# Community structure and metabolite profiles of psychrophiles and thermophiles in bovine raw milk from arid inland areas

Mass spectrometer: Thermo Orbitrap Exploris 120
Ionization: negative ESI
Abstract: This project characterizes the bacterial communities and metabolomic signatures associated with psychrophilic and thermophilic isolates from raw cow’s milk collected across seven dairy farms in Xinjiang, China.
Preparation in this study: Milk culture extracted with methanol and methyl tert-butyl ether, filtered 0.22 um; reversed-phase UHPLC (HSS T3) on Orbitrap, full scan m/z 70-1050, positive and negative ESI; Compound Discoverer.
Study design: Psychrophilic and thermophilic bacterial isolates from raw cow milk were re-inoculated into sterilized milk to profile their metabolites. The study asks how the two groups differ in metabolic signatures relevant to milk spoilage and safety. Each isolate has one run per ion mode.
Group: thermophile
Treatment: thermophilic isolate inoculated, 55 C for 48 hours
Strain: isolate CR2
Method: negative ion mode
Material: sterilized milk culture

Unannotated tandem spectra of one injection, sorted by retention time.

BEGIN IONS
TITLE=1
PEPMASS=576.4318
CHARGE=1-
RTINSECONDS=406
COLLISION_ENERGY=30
64.0493 4
96.9603 8
253.2186 1
271.0613 1
407.1898 1
444.0873 1
576.4316 100
END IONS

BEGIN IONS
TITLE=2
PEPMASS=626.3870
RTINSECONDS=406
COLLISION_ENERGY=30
192.8574 1
239.2423 1
310.1471 1
313.1171 1
335.1394 1
337.1092 1
405.1676 1
407.1892 1
408.2170 2
409.2010 1
490.2642 7
491.2653 2
517.2980 5
518.3016 9
529.3206 2
609.3565 1
624.2437 1
626.3854 100
END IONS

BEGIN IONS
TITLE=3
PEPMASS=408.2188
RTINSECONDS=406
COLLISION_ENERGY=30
259.0858 1
272.0940 18
273.0761 13
284.1420 3
296.1306 1
310.1452 1
311.1554 9
312.1358 4
323.0938 1
324.1284 1
338.1179 2
339.1494 6
340.1326 4
379.8189 1
381.2085 2
391.2356 18
408.2196 100
END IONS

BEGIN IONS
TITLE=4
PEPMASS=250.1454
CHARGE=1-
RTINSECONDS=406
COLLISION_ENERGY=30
250.1454 100
END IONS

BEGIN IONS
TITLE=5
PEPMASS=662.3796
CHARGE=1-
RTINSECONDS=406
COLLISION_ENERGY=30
241.2166 3
255.2332 3
271.0616 7
272.0650 2
312.1361 4
381.2076 8
382.2116 3
407.1872 16
408.1878 8
425.1968 8
426.2004 3
511.1661 3
512.1703 10
525.2494 4
530.1798 3
592.2994 3
593.3058 3
662.3756 100
END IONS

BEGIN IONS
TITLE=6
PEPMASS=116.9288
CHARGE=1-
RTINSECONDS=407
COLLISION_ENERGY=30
99.9260 2
116.9289 100
END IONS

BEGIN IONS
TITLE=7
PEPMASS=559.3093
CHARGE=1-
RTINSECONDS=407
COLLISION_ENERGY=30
122.9363 25
175.0410 76
225.1864 35
226.1920 46
248.0173 24
275.9522 24
283.2656 59
284.2699 23
311.7762 27
391.2351 100
477.8399 28
END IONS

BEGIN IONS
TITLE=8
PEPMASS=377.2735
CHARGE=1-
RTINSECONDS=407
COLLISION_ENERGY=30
51.9763 100
96.9066 87
99.1053 89
210.1950 99
219.0225 92
END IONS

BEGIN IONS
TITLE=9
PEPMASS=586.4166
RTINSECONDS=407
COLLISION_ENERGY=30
61.9885 8
79.9577 1
159.0847 3
160.0874 1
255.2318 2
348.2216 1
419.0513 2
461.0987 1
541.2517 2
586.4158 100
END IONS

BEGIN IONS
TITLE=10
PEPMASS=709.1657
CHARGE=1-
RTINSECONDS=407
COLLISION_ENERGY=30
78.9592 13
152.9968 24
171.0060 12
241.2180 100
242.2214 67
255.2336 53
256.2369 37
274.8807 12
277.2181 10
279.2346 55
388.9691 17
390.9682 10
423.0835 12
463.0974 15
541.2521 24
567.3069 17
583.2995 23
651.3465 12
END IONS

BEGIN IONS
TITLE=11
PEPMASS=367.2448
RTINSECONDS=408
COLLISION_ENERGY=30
146.8951 27
181.1318 24
231.0672 54
283.0974 56
298.1240 100
END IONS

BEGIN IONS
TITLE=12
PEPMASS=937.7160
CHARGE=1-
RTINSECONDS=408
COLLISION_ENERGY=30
100.9341 14
116.9289 100
241.2185 10
253.2184 15
255.2331 27
269.2493 12
277.2177 9
279.2333 62
280.2374 17
281.2505 26
282.2549 10
526.1870 16
540.2025 9
541.2088 24
627.2540 19
673.4269 13
749.4576 13
891.6134 10
END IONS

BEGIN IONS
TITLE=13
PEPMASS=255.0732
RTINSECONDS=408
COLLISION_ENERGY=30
138.8741 100
END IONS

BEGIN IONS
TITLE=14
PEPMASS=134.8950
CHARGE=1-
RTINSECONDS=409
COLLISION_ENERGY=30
134.0476 1
134.8664 4
134.8951 100
134.9161 1
134.9221 1
134.9397 1
END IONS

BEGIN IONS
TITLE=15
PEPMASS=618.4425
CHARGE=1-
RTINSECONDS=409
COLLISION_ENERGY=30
269.2132 2
348.2194 1
350.2380 1
366.2307 1
511.1711 1
618.4431 100
END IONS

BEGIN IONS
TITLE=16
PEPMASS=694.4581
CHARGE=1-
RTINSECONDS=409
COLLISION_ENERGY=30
78.9591 1
96.9605 1
152.9964 3
171.0068 1
227.2023 1
241.2178 8
242.2218 2
255.2332 1
277.2181 1
279.2335 4
397.3714 1
440.4134 1
629.5267 2
630.5255 1
647.5363 4
648.5369 1
694.4589 100
END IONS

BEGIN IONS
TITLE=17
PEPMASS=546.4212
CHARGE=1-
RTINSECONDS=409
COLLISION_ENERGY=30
96.9604 8
213.1860 1
269.0824 1
382.2119 1
409.2030 2
410.1201 1
410.2064 4
511.1704 1
546.4211 100
END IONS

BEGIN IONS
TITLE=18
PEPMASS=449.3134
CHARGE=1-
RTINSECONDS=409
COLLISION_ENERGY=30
78.0222 57
181.9801 59
270.0333 54
271.0325 100
391.2186 64
END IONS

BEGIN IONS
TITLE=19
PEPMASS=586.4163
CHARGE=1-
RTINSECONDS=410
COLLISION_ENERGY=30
79.9575 3
80.9654 1
159.0847 3
255.1983 2
255.2328 18
256.2345 1
348.2213 4
350.2370 3
374.8465 1
376.2168 1
419.0518 10
420.0504 2
461.0998 5
541.2511 7
542.2534 1
586.4161 100
END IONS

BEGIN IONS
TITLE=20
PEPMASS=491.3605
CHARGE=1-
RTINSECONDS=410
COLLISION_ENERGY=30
96.9604 33
433.2644 100
434.2668 13
END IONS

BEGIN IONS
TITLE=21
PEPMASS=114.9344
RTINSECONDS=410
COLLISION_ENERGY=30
71.0138 1
97.9316 2
111.9802 1
114.9344 100
END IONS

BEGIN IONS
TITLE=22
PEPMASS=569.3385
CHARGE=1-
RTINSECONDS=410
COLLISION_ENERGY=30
283.2650 5
391.2350 100
392.2374 12
505.3224 3
523.3325 5
END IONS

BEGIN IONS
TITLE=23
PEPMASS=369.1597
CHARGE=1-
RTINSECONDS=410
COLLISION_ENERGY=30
168.9899 12
323.1553 13
323.3335 100
324.3345 7
END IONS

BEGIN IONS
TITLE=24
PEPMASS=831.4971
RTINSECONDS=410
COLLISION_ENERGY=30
116.9291 1
168.0437 8
224.0698 2
225.0082 9
279.2338 43
280.2372 10
281.2493 23
282.2532 1
283.2649 21
284.2678 3
424.2134 2
508.3419 3
534.3716 4
537.2761 2
575.2562 4
771.6415 25
772.6431 4
831.4966 100
END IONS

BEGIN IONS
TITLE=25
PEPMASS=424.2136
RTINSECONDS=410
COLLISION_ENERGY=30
246.0182 2
261.0776 9
270.0759 3
273.0799 5
288.0897 18
289.0730 37
312.1352 6
322.1089 4
323.0940 9
328.1343 3
354.1457 4
379.1925 2
381.2098 14
382.1414 5
397.2011 4
406.2032 5
407.1895 10
424.2168 100
END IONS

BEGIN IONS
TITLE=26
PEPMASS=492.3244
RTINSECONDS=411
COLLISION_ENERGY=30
96.9604 43
175.1149 2
197.0701 2
433.2643 92
434.1542 2
434.2667 90
435.2650 12
492.3246 100
END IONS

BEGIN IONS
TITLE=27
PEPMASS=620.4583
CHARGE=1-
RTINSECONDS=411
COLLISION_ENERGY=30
68.9413 4
96.9606 2
241.2174 1
255.2321 1
521.4835 1
545.4265 9
546.4336 1
575.1860 4
620.4578 100
END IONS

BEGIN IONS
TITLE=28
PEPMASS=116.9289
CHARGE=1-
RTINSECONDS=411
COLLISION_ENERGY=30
99.9261 2
116.9289 100
END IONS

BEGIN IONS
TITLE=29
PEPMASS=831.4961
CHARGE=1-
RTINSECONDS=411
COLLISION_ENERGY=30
116.9287 4
168.0435 15
225.0081 15
255.2333 3
279.2333 18
280.2370 13
281.2492 100
282.2523 7
283.2649 42
284.2682 7
309.2808 3
424.2154 5
508.3423 5
534.3739 5
575.2544 4
771.6408 30
772.6433 20
831.4954 67
END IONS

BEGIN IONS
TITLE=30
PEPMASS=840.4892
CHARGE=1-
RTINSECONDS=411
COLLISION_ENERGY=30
94.9811 1
125.0249 1
148.9918 1
152.9861 1
164.9867 2
166.9814 1
206.9975 1
225.0080 10
226.0111 4
227.0045 7
228.0080 1
277.2179 1
278.2218 1
559.2599 1
560.2633 3
561.2621 6
562.2632 3
840.4877 100
END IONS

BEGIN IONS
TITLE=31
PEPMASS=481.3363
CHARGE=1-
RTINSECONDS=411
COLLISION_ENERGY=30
96.9603 2
283.2642 2
284.2694 1
391.2351 5
481.3370 100
END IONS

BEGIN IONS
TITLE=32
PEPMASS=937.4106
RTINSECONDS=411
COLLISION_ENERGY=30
99.9262 6
100.9340 19
116.9289 100
150.9709 9
154.9447 7
164.8959 15
220.9225 8
225.0082 14
232.9224 8
248.9175 13
277.2182 25
287.9046 21
290.9279 12
377.1435 17
819.4741 9
835.4703 6
837.4288 16
855.4382 7
END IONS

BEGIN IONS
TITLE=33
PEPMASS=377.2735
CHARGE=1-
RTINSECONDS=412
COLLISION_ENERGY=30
91.3451 88
207.1511 85
345.7711 100
END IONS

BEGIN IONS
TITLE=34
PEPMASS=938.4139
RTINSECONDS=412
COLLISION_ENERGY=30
99.9262 7
100.9340 19
116.9289 100
117.9291 12
122.9762 7
150.9712 8
164.8961 14
220.9224 7
225.0082 15
248.9176 11
277.2181 24
287.9046 17
288.9092 9
290.9284 11
377.1431 15
378.1460 6
837.4301 8
838.4295 10
END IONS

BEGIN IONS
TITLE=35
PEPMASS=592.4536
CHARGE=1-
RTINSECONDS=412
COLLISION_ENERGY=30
96.9605 2
98.9562 1
133.9099 1
152.9961 1
180.8907 2
257.2123 1
279.2349 2
311.9699 1
336.2209 1
337.2259 1
350.2387 2
351.2406 3
352.2386 1
377.7594 1
393.2539 1
407.1888 1
461.0034 1
592.4495 100
END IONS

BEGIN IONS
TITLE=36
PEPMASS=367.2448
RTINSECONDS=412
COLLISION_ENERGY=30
180.8075 5
185.0118 6
203.0714 22
231.0668 85
232.0723 9
255.1040 8
269.1201 27
270.1262 40
283.0973 48
298.1222 100
299.1242 12
323.2039 8
339.1991 26
349.2705 9
352.1693 16
END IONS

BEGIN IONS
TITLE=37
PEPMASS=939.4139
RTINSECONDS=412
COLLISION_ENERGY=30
99.9261 7
100.9340 19
116.9289 100
117.9290 28
118.9263 7
122.9761 9
150.9712 9
164.8963 13
225.0083 14
248.9172 9
277.2181 23
278.2216 11
287.9037 13
288.9073 10
377.1434 11
378.1451 9
838.4299 10
839.4346 9
END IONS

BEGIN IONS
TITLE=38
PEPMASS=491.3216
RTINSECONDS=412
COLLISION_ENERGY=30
96.9607 5
433.2644 100
434.2673 13
491.3204 30
END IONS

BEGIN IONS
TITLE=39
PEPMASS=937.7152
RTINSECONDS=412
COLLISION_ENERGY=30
99.9261 6
100.9340 18
116.9289 100
122.9764 6
150.9711 9
164.8959 16
210.9708 6
220.9223 8
225.0082 16
248.9174 10
277.2180 25
287.9046 19
288.9106 7
290.9281 12
377.1433 17
819.4752 9
837.4277 16
855.4339 7
END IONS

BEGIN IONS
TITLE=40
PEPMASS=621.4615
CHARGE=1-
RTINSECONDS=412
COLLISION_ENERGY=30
68.9413 4
69.0528 4
333.2134 1
350.2377 2
351.2431 1
443.0909 1
545.4296 1
575.1870 7
576.1852 2
621.4616 100
END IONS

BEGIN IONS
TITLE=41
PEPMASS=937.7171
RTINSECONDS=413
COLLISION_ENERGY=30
100.9340 20
116.9289 100
122.9763 6
150.9708 9
152.9865 6
164.8960 15
220.9222 8
225.0081 15
232.9220 6
248.9169 11
277.2180 27
287.9045 18
290.9276 12
377.1436 15
819.4733 9
837.4277 14
838.4302 6
855.4427 6
END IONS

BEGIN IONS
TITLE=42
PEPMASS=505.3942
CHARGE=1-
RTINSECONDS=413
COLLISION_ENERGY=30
96.9603 6
459.3272 2
505.3955 100
END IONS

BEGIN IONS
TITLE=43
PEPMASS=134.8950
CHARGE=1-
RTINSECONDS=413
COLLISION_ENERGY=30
134.0478 1
134.8664 4
134.8951 100
134.9165 1
134.9220 1
134.9397 1
END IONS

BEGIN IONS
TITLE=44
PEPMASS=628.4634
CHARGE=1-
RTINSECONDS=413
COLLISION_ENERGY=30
96.9604 33
295.2289 6
295.2668 6
297.2446 6
381.2102 8
407.1860 4
408.2029 4
409.2020 8
410.2061 4
425.1988 8
461.0990 67
492.2682 3
557.4059 5
559.3080 4
575.1856 4
582.5518 7
583.2993 100
583.4202 5
END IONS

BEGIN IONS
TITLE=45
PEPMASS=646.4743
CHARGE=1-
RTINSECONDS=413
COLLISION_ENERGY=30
78.9596 2
96.9604 9
152.9964 6
241.2200 1
255.2335 17
346.9246 2
388.9688 4
408.1936 3
409.2381 2
461.0155 1
469.2153 6
571.4417 16
572.4460 2
583.3089 3
627.5236 11
628.5264 10
629.5329 2
646.4824 100
END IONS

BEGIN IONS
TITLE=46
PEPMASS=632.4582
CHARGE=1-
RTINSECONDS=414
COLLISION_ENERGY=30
283.2286 2
299.2024 5
300.2057 2
348.2224 1
366.2327 1
462.0999 2
463.0960 1
464.0960 1
586.2997 2
632.4579 100
END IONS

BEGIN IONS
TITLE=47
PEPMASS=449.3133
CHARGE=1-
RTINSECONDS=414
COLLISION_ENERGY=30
112.1204 42
134.8503 42
269.0354 72
271.0331 100
391.2158 86
END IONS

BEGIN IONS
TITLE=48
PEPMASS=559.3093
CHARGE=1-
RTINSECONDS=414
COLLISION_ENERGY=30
87.0768 19
227.2033 43
283.2632 37
297.2361 27
391.2352 100
513.3462 59
END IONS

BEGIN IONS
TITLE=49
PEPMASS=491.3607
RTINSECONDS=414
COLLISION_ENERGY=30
433.2644 100
434.2665 13
END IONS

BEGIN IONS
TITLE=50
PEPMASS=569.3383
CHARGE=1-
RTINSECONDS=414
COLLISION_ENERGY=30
283.2650 3
391.2351 100
392.2373 12
505.3228 3
523.3330 5
END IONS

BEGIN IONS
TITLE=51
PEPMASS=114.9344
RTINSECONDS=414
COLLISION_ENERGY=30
97.9318 2
114.9345 100
END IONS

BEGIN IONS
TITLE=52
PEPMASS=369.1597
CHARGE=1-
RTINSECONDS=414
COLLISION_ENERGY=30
140.1734 4
168.9904 15
209.0683 4
299.1268 4
323.1548 15
323.3333 100
323.3796 8
324.3362 5
326.1541 5
END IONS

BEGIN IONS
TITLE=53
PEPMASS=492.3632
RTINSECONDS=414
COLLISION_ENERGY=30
96.9603 40
117.0204 3
207.8040 3
226.8836 3
433.2644 61
434.2666 100
435.2639 19
END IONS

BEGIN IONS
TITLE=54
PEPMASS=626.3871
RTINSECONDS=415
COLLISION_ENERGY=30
310.1472 1
337.1092 1
381.1673 1
382.1750 2
405.1684 1
408.2182 2
409.2041 2
490.2615 7
491.2634 2
500.2842 1
517.2971 12
518.3013 21
519.3023 2
528.3123 1
529.3167 2
543.2742 1
557.3127 1
626.3863 100
END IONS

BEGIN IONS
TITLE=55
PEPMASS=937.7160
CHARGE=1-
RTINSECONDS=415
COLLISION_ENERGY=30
100.9345 14
101.9348 10
110.0619 8
116.9290 100
117.9289 14
277.2210 10
279.2342 17
281.2501 8
377.1404 11
391.2841 9
426.2903 9
541.2084 11
585.7495 9
855.5703 11
END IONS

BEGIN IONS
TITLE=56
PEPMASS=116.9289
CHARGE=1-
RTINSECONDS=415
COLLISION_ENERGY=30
99.9261 2
116.9289 100
END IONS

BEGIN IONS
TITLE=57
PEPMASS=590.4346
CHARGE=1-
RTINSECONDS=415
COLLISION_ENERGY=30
80.9654 1
255.1969 2
256.2000 1
257.2124 1
333.2112 1
350.2351 1
351.2400 1
590.4359 100
END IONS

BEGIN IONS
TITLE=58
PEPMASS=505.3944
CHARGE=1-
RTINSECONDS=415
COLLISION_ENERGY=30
57.0349 3
96.9604 100
98.9562 20
98.9635 4
282.7393 3
461.0976 31
462.1004 11
END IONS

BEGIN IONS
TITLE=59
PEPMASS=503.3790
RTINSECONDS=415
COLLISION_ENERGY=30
55.9321 4
96.9603 3
503.3790 100
END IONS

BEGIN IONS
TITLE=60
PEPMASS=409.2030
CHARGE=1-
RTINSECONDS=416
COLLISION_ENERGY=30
245.0808 1
269.1189 1
272.0937 4
273.0769 22
274.0807 2
284.1427 5
297.1115 1
311.1276 1
311.1537 1
312.1363 8
325.1071 1
339.1452 1
340.1317 6
381.2072 1
391.1700 1
391.2353 24
392.2389 2
409.2026 100
END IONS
